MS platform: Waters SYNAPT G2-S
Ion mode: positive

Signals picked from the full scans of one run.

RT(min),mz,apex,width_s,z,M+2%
12.71,171.062,2.2e2,24,-,-
12.71,401.140,1.8e2,36,-,-
12.71,279.154,1.6e2,36,-,-
12.79,110.071,8.3e2,172,-,-
12.79,167.081,5.0e2,48,-,-
12.79,192.112,3.4e2,235,-,-
12.79,250.179,2.8e2,64,-,-
12.79,303.140,2.5e2,36,-,-
12.79,218.127,2.3e2,79,-,-
12.79,349.181,2.1e2,64,-,-
12.85,174.127,1.2e3,246,-,-
12.85,109.076,8.8e2,111,-,-
12.85,247.165,6.9e2,84,-,-
12.85,258.279,6.0e2,92,-,-
12.85,400.211,2.7e2,43,-,-
12.85,221.138,2.7e2,47,-,-
12.85,259.093,2.5e2,35,-,-
12.85,172.152,2.2e2,47,-,-
12.85,445.169,2.1e2,28,-,-
12.93,108.081,5.2e2,103,-,-
12.93,229.069,3.7e2,28,-,-
12.93,430.382,3.3e2,23,-,-
12.93,343.169,3.1e2,56,-,-
12.93,333.332,2.7e2,83,-,-
12.93,318.123,2.5e2,59,-,-
12.93,139.987,1.6e2,31,-,-
12.98,162.102,8.4e2,139,-,-
12.98,150.090,3.7e2,80,-,-
12.98,126.066,2.9e2,62,-,-
12.98,258.136,2.5e2,20,-,-
12.98,345.186,1.7e2,15,-,-
13.04,166.097,8.2e2,132,-,-
13.04,168.113,5.0e2,28,-,-
13.04,147.091,4.0e2,218,-,-
13.04,356.191,3.9e2,79,-,-
13.04,421.146,3.4e2,56,-,-
13.04,123.100,2.8e2,67,-,-
13.04,177.101,2.6e2,47,-,-
13.04,126.090,2.3e2,20,-,-
13.04,192.149,1.6e2,24,-,-
13.12,273.093,1.7e3,243,-,-
13.12,107.966,7.2e2,63,-,-
13.12,337.106,4.6e2,36,-,-
13.12,463.877,4.5e2,59,-,-
13.12,379.914,4.0e2,24,-,-
13.12,533.215,3.7e2,36,-,-
13.12,179.128,2.9e2,41,-,-
13.18,102.127,1.7e3,16,-,-
13.18,148.087,1.4e3,238,-,-
13.18,139.914,7.4e2,64,-,-
13.18,112.895,7.0e2,72,-,-
13.18,384.843,6.8e2,23,-,-
13.18,275.888,5.8e2,20,-,-
13.18,178.122,5.5e2,16,-,-
13.18,453.847,4.8e2,20,-,-
13.18,385.289,4.2e2,40,-,-
13.18,193.131,4.1e2,107,-,-
13.18,381.108,4.1e2,103,-,-
13.18,393.295,3.9e2,31,-,-
13.18,437.871,3.8e2,36,-,-
13.18,245.134,3.5e2,52,-,-
13.18,114.892,3.4e2,41,-,-
13.26,144.982,3.2e3,21,-,-
13.26,194.117,2.9e3,17,-,-
13.26,105.954,2.4e3,25,-,-
13.26,165.113,2.0e3,28,-,-
13.26,232.896,1.9e3,23,-,-
13.26,530.846,1.6e3,16,-,-
13.26,368.870,1.5e3,16,-,-
13.26,216.922,1.4e3,25,-,-
13.26,146.980,1.4e3,21,-,-
13.26,213.110,1.3e3,36,-,-
13.26,274.872,1.2e3,17,-,-
13.26,410.846,1.1e3,12,-,-
13.26,290.073,1.0e3,28,-,-
13.26,248.870,1.0e3,23,-,-
13.26,234.893,9.9e2,20,-,-
13.26,452.830,9.7e2,16,-,-
13.26,792.762,8.7e2,23,-,-
13.26,123.941,8.3e2,31,-,-
13.26,656.792,6.5e2,12,-,-
13.26,125.070,6.0e2,63,-,-
13.26,520.816,5.6e2,12,-,-
13.26,218.919,5.3e2,20,-,-
13.26,787.580,5.2e2,12,-,-
13.26,550.625,4.9e2,20,-,-
13.26,107.060,4.8e2,64,-,-
13.26,751.793,4.6e2,16,-,-
13.26,124.922,4.3e2,16,-,-
13.26,354.893,4.2e2,16,-,-
13.26,134.071,4.1e2,67,-,-
13.26,164.142,4.1e2,16,-,-
13.26,100.076,3.5e2,28,-,-
13.26,506.842,3.1e2,16,-,-
13.26,273.130,2.6e2,28,-,-
13.32,272.151,4.0e2,25,-,-
13.32,164.093,3.7e2,56,-,-
13.45,108.961,1.6e3,15,-,-
13.45,122.964,1.6e3,15,-,-
13.45,184.885,1.3e3,12,-,-
13.45,156.890,9.9e2,20,-,-
13.45,133.063,9.8e2,20,-,-
13.51,241.883,7.7e2,15,-,-
13.51,153.949,3.3e2,28,-,-
13.51,139.963,3.0e2,43,-,-
13.51,168.959,2.6e2,35,-,-
13.59,111.968,8.0e2,36,-,-
13.59,160.964,6.2e2,47,-,-
13.59,115.979,4.9e2,39,-,-
13.59,201.955,4.4e2,36,-,-
13.59,113.940,4.2e2,35,-,-
13.59,112.978,3.3e2,52,-,-
13.65,141.958,3.3e3,39,-,-
13.65,116.975,1.2e3,51,-,-
13.65,230.889,8.4e2,35,-,-
13.65,138.959,4.8e2,39,-,-
13.65,127.979,3.3e2,39,-,-
13.65,244.914,3.2e2,31,-,-
13.65,154.966,3.2e2,23,-,-
13.72,126.971,3.0e3,40,-,-
13.72,142.966,2.5e3,31,-,-
13.72,172.976,1.2e3,44,-,-
13.72,131.950,1.2e3,44,-,-
13.72,135.992,8.3e2,28,-,-
13.72,218.866,3.7e2,32,-,-
13.72,100.931,3.7e2,47,-,-
13.72,222.958,3.6e2,71,-,-
13.72,177.900,3.5e2,44,-,-
13.72,197.911,3.0e2,20,-,-
13.72,261.908,2.2e2,20,-,-
13.78,117.935,2.3e3,47,-,-
13.78,114.971,1.8e3,36,-,-
13.78,191.940,1.7e3,47,-,-
13.78,115.965,1.4e3,31,-,-
13.78,192.948,1.2e3,55,-,-
13.78,247.892,9.2e2,44,-,-
13.78,201.887,9.0e2,52,-,-
13.78,124.956,7.7e2,44,-,-
13.78,275.887,7.1e2,39,-,-
13.78,392.813,6.8e2,28,-,-
13.78,279.864,6.7e2,32,-,-
13.78,258.886,5.8e2,39,-,-
13.78,411.755,5.2e2,20,-,-
13.78,322.887,5.2e2,28,-,-
13.78,217.858,5.1e2,28,-,-
13.78,130.977,5.0e2,23,-,-
13.78,177.966,4.9e2,28,-,-
13.78,219.929,4.9e2,11,-,-
13.78,193.931,4.7e2,24,-,-
13.78,188.937,4.7e2,15,-,-
13.78,273.890,2.2e2,55,-,-
13.78,185.892,2.1e2,31,-,-
13.78,251.907,1.9e2,28,-,-
13.86,159.956,3.5e3,55,-,-
13.86,112.956,2.1e3,47,-,-
13.86,158.961,2.1e3,44,-,-
13.86,208.943,1.7e3,44,-,-
13.86,181.932,1.0e3,51,-,-
13.86,307.859,7.7e2,47,-,-
13.86,219.897,4.9e2,32,-,-
13.86,234.862,4.8e2,16,-,-
13.86,114.067,4.4e2,67,-,-
13.86,138.964,4.3e2,36,-,-
13.86,166.933,4.0e2,24,-,-
13.86,261.919,3.6e2,24,-,-
13.86,157.960,3.6e2,23,-,-
13.86,261.130,3.4e2,20,-,-
13.86,213.888,2.8e2,44,-,-
13.86,114.935,2.8e2,23,-,-
13.86,269.874,2.8e2,32,-,-
13.86,184.942,1.4e2,31,-,-
13.92,236.937,2.2e3,47,-,-
13.92,130.966,1.9e3,47,-,-
13.92,262.856,1.0e3,36,-,-
13.92,276.883,6.7e2,44,-,-
13.92,102.013,5.7e2,66,-,-
13.92,303.882,5.2e2,36,-,-
13.92,222.960,5.1e2,32,-,-
13.92,183.957,3.3e2,42,-,-
13.92,156.968,2.4e2,39,-,-
13.92,234.942,2.2e2,32,-,-
13.92,110.961,1.8e2,59,-,-
13.92,309.853,1.7e2,36,-,-
13.97,145.929,6.5e2,44,-,-
13.97,385.833,3.3e2,36,-,-
13.97,194.938,3.1e2,15,-,-
13.97,396.788,2.5e2,36,-,-
13.97,295.834,2.5e2,31,-,-
13.97,193.946,2.0e2,42,-,-
13.97,326.864,2.0e2,31,-,-
13.97,367.821,1.9e2,31,-,-
13.97,387.833,1.1e2,24,-,-
14.05,192.929,3.5e2,34,-,-
14.05,142.930,2.2e2,43,-,-
14.05,219.924,2.0e2,35,-,-
14.05,185.883,1.4e2,55,-,-
14.11,179.917,8.8e2,47,-,-
14.11,213.921,5.8e2,31,-,-
14.11,285.880,2.7e2,54,-,-
14.11,140.965,2.1e2,35,-,-
14.11,199.943,1.5e2,28,-,-
14.11,313.881,1.4e2,32,-,-
14.18,238.933,3.0e2,55,-,-
14.18,266.914,2.2e2,50,-,-
14.18,234.919,1.4e2,35,-,-
14.18,367.893,1.2e2,31,-,-
14.18,154.964,9.5e1,35,-,-
14.24,303.073,2.8e2,61,-,-
14.24,173.080,2.6e2,38,-,-
14.24,168.921,1.9e2,27,-,-
14.24,156.890,1.4e2,43,-,-
14.24,297.873,1.1e2,35,-,-
14.24,251.893,9.0e1,38,-,-
14.32,210.938,3.9e2,28,-,-
14.32,309.176,3.0e2,35,-,-
14.38,197.899,2.4e2,30,-,-
14.38,211.935,2.1e2,42,-,-
14.38,117.070,1.5e2,43,-,-
14.43,130.977,4.6e2,43,-,-
14.43,226.965,4.5e2,30,-,-
14.43,156.959,2.0e2,27,-,-
14.43,128.950,8.3e1,27,-,-
14.50,118.920,1.4e2,43,-,-
14.50,165.912,1.0e2,22,-,-
14.56,288.102,2.0e2,27,-,-
14.56,269.970,1.5e2,38,-,-
14.56,136.048,1.3e2,30,-,-
14.63,161.095,1.6e2,40,-,-
14.69,145.103,3.0e2,34,-,-
14.69,248.957,1.6e2,24,-,-
14.69,131.928,1.4e2,27,-,-
